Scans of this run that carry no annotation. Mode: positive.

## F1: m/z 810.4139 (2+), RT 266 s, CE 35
#mass	Height
665.8340	136
666.6489	159
680.0347	879
681.0060	175
722.3817	136
736.3525	999
737.0630	949
787.8931	150
788.5444	131
801.7945	217
1164.5193	337
1165.5204	163
1221.4506	135
1222.5168	126

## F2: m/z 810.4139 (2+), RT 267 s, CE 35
#mass	Height
666.1013	198
680.0683	854
681.0898	200
722.6399	221
736.3903	999
737.0609	970
737.9959	126
788.0415	240
793.5651	103
801.9849	436
1065.4305	138
1164.4292	346
1165.5568	247
1221.4307	156

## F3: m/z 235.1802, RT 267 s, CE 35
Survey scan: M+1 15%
#mass	Height
86.0258	999
87.0350	56
166.1574	39
194.8232	15

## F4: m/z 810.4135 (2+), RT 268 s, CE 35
#mass	Height
666.0580	181
680.0803	593
681.0312	150
722.6084	156
736.4444	999
737.1246	579
788.0875	184
793.1342	76
801.7775	212
1065.4529	90
1164.4609	238
1165.4830	144
1221.4814	107
1222.5833	85

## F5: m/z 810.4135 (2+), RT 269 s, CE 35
#mass	Height
666.0437	179
680.0810	858
681.1894	164
722.6105	232
736.2930	837
737.0343	999
787.7781	134
788.5704	200
802.0238	413
1065.4617	144
1164.5144	304
1165.5088	191
1221.5107	129
1222.4971	93

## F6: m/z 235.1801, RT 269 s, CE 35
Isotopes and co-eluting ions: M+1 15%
#mass	Height
86.0580	999
87.0503	66
151.1186	11
166.1021	41
194.8627	11

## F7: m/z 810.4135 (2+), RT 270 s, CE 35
#mass	Height
666.1661	151
680.0584	539
681.0759	109
722.6580	164
736.5649	999
737.5217	189
788.1363	149
801.7830	150
994.3849	56
1065.3754	80
1164.4562	193
1165.4860	144
1221.5449	82
1222.5713	56

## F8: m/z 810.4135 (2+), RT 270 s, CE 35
#mass	Height
680.0768	453
681.0370	101
722.5891	123
736.6210	999
737.5639	179
787.8345	59
788.5593	97
793.3002	67
801.7868	238
802.5426	55
1065.4758	87
1164.4637	192
1165.4921	96
1221.4458	66

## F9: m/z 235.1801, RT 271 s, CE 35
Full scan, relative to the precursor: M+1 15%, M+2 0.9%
#mass	Height
86.0581	999
87.0669	62
166.0493	41

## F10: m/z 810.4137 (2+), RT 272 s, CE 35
#mass	Height
665.9711	97
666.6131	66
680.0339	494
681.0732	123
722.5859	136
736.6122	999
737.5960	165
787.8227	65
788.6114	108
801.8017	129
1065.5223	75
1164.4298	170
1165.5248	115
1221.4287	71

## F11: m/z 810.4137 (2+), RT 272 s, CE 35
#mass	Height
666.1133	115
679.7737	280
680.5461	305
723.0526	92
736.6108	999
737.5677	158
788.0921	157
789.0058	60
801.3813	60
801.9971	253
1065.4434	80
1164.4822	172
1165.5132	108
1221.5848	67

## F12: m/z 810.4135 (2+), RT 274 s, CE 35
#mass	Height
666.0711	242
680.0685	943
680.9827	217
722.5825	205
736.3724	999
737.0495	914
738.0539	81
787.8264	116
788.4920	99
801.7148	212
1065.4434	122
1164.4153	305
1165.5052	207
1221.4661	132

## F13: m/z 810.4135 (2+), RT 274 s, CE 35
#mass	Height
666.0744	118
680.0594	524
680.9350	104
722.6714	164
736.5925	999
737.5265	205
787.9081	96
788.5600	89
801.8253	271
802.4957	70
1065.3958	79
1164.5441	174
1165.4720	112
1221.4229	75

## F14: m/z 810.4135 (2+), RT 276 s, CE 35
#mass	Height
666.0577	112
679.8120	309
680.5474	337
722.6092	135
736.5818	999
737.6837	161
787.8719	98
788.6995	110
793.2496	63
801.8001	123
1065.4413	97
1164.4718	190
1165.4919	118
1221.4833	79

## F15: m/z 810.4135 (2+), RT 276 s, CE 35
#mass	Height
666.1365	188
680.0325	667
722.3326	115
723.1658	124
736.3508	905
737.1321	999
787.8224	142
788.5585	177
801.4130	107
802.0416	373
1065.4705	123
1164.4397	271
1165.5094	173
1221.4825	102

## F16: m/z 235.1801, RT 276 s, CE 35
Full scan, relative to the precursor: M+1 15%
#mass	Height
86.0141	999
87.0718	62
166.1712	58
179.1082	10

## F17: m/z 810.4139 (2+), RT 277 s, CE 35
#mass	Height
666.1214	216
679.8914	478
680.5464	447
722.6976	186
736.3543	999
737.0923	798
788.0764	204
793.2410	116
801.7251	155
1065.4150	111
1164.5001	288
1165.5287	177
1221.5710	121
1222.6265	77

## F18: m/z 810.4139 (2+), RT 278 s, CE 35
#mass	Height
666.0157	135
679.8371	319
680.5618	329
722.6293	124
736.5848	999
737.4062	142
738.0652	82
788.0936	165
793.3452	59
802.0494	302
1065.4050	86
1164.4539	203
1165.4739	134
1221.5382	69

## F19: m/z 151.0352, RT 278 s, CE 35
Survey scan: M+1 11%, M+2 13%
#mass	Height
109.9858	999
111.0121	38
127.8554	43

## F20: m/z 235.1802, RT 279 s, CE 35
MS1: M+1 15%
#mass	Height
86.0532	999
87.0791	474
151.0074	45
166.0577	405
195.0755	99
212.9482	26
218.1577	30

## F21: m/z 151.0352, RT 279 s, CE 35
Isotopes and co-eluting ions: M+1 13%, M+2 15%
#mass	Height
109.9851	999
110.9952	63
127.8596	46

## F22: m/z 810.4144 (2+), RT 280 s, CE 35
#mass	Height
665.8586	88
680.0474	538
680.9777	67
722.4639	76
723.1744	74
736.5909	999
737.4705	75
788.1042	163
801.8354	330
802.5353	94
1065.4092	87
1164.4751	244
1165.5293	127
1221.5427	98

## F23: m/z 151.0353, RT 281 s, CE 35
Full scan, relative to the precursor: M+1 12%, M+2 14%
#mass	Height
109.9738	999
110.9549	71
127.9139	50

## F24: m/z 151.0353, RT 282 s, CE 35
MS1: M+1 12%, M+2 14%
#mass	Height
110.8857	46
111.9675	999
129.8550	50
131.9766	14

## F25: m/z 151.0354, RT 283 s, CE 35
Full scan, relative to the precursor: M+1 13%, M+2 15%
#mass	Height
110.0200	999
111.0093	46
127.9136	32
130.5762	12

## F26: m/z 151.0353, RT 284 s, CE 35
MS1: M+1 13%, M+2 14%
#mass	Height
109.9900	999
111.0049	106
127.9540	44

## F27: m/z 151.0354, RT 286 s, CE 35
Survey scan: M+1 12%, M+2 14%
#mass	Height
109.9714	999
110.9816	101
127.8638	48

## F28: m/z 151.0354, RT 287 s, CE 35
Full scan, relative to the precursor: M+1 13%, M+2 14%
#mass	Height
109.9568	999
110.9980	106
127.8339	49

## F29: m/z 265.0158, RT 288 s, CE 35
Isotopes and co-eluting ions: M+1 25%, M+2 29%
#mass	Height
223.8890	999
241.1109	26
241.7836	147

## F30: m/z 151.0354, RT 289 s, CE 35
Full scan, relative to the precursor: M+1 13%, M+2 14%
#mass	Height
109.9781	999
110.9847	90
127.8728	49

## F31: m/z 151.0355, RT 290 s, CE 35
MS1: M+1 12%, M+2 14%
#mass	Height
109.9785	999
111.0942	90
127.8778	45
130.6058	10

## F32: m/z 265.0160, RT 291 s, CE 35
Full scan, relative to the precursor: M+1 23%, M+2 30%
#mass	Height
223.8778	999
241.7432	172

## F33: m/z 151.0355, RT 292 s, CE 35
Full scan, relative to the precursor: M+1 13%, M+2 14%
#mass	Height
109.9620	999
111.0474	103
127.8703	47

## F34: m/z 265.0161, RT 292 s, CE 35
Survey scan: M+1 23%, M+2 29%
#mass	Height
223.9238	999
241.2349	43
241.8521	138

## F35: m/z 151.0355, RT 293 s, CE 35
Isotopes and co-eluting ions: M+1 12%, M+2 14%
#mass	Height
109.9635	999
111.0239	91
127.8789	51

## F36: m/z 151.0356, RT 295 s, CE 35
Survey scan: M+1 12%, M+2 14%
#mass	Height
110.0048	999
110.9983	88
127.8761	46

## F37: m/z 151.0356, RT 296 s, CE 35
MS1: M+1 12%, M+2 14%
#mass	Height
109.9683	999
110.9730	100
127.8739	48
130.7411	11

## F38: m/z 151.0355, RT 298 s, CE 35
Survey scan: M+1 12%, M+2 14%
#mass	Height
109.9933	999
110.9507	98
127.8981	57

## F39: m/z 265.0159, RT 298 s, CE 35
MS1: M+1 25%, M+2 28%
#mass	Height
223.9214	999
241.1592	32
241.9210	139

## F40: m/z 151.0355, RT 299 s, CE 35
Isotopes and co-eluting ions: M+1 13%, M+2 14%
#mass	Height
109.9392	999
110.9890	97
127.8738	49

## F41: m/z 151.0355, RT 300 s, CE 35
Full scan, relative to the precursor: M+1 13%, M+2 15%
#mass	Height
109.9837	999
111.0324	91
127.8943	54

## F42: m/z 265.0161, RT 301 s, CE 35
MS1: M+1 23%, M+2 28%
#mass	Height
223.9257	999
241.1652	35
241.9168	153

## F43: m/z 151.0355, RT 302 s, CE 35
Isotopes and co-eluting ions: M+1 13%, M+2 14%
#mass	Height
110.0121	999
111.0724	96
127.8265	54

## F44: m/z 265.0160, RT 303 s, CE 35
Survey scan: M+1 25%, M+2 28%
#mass	Height
223.9243	999
241.6731	189

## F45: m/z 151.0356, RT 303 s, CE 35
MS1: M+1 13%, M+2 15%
#mass	Height
109.9778	999
111.0509	91
127.9126	52
130.5537	13

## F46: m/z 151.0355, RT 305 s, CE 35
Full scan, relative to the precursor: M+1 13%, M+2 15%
#mass	Height
110.0296	999
110.9584	49
127.9375	37

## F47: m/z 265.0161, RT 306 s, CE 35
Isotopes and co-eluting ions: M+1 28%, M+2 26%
#mass	Height
223.9326	999
241.0519	23
241.7859	160

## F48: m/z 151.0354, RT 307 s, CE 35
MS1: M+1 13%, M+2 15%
#mass	Height
110.0027	999
111.0575	80
127.9200	51
130.5145	15

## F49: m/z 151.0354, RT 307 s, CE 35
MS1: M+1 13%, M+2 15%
#mass	Height
108.0795	13
110.0591	174
111.0550	999
111.9883	948
113.1032	19
129.0396	50
130.0022	41
132.0578	20
132.8464	22
140.1648	36
144.1852	19

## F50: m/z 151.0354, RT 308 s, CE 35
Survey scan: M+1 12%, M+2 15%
#mass	Height
109.9571	999
110.9697	75
127.8548	46

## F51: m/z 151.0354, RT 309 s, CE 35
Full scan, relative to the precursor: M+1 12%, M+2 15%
#mass	Height
107.9704	11
110.0252	195
111.0266	999
112.0043	952
113.0361	19
128.9550	54
130.0079	48
135.0594	17
141.1349	17
142.1803	23
144.0352	69

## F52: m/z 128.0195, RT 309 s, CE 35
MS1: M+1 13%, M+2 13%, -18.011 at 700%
#mass	Height
81.9688	120
84.0073	994
85.0797	13
86.0243	37
87.0557	37
100.0036	377
106.9360	74
109.9778	999
116.0136	50

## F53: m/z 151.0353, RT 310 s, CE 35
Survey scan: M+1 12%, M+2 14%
#mass	Height
109.9771	999
111.0732	75
127.8662	55

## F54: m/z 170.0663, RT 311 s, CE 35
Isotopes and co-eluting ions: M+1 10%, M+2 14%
#mass	Height
87.0104	19
89.1146	115
110.0050	999
111.0232	82
125.1015	14
127.9723	452
129.0266	985
130.0360	95
141.0688	19
145.8338	30
146.9094	150
147.8996	26
148.8490	34
150.9360	47

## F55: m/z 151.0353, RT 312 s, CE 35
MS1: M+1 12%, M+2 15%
#mass	Height
110.0026	999
111.0197	66
127.8881	48
129.0889	10

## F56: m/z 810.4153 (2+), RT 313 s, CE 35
#mass	Height
666.0040	149
679.7592	295
680.4877	287
722.3186	58
723.0814	67
736.6518	999
787.8427	80
788.5899	84
801.9884	410
994.4976	51
1065.4083	86
1164.4019	191
1165.4642	137
1221.4460	77

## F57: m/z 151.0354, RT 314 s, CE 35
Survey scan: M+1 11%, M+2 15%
#mass	Height
104.0382	11
105.9962	10
109.9730	999
111.0578	74
127.8579	41
129.0430	16
133.0477	18

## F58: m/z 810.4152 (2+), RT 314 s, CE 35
#mass	Height
665.7731	83
666.5286	83
679.8472	355
680.5103	252
722.3448	68
723.0587	87
736.6403	999
788.3078	158
801.9105	387
1065.4474	95
1164.4829	217
1165.4878	131
1221.4352	88
1222.4836	54

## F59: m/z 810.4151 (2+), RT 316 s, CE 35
#mass	Height
665.8892	158
666.5110	126
680.0900	792
681.1119	151
722.5940	220
736.3615	999
737.0564	822
787.7436	109
788.4346	112
793.6064	119
801.6995	230
1164.3923	288
1165.4962	177
1221.5044	132

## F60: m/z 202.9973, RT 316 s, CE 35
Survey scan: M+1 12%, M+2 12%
#mass	Height
130.0054	344
131.0342	15
161.9698	999
163.0001	155
179.8726	194
180.9059	42
182.1267	42
182.9224	11
184.0195	18
185.0380	32
191.0418	21

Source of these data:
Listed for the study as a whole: Jatropha curcas, blank sample
MS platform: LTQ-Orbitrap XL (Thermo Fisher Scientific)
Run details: isolate: KDRI2022_SE15_JC0002; tissue: fruit; organism: Jatropha curcas; dev stage: stage 2
Data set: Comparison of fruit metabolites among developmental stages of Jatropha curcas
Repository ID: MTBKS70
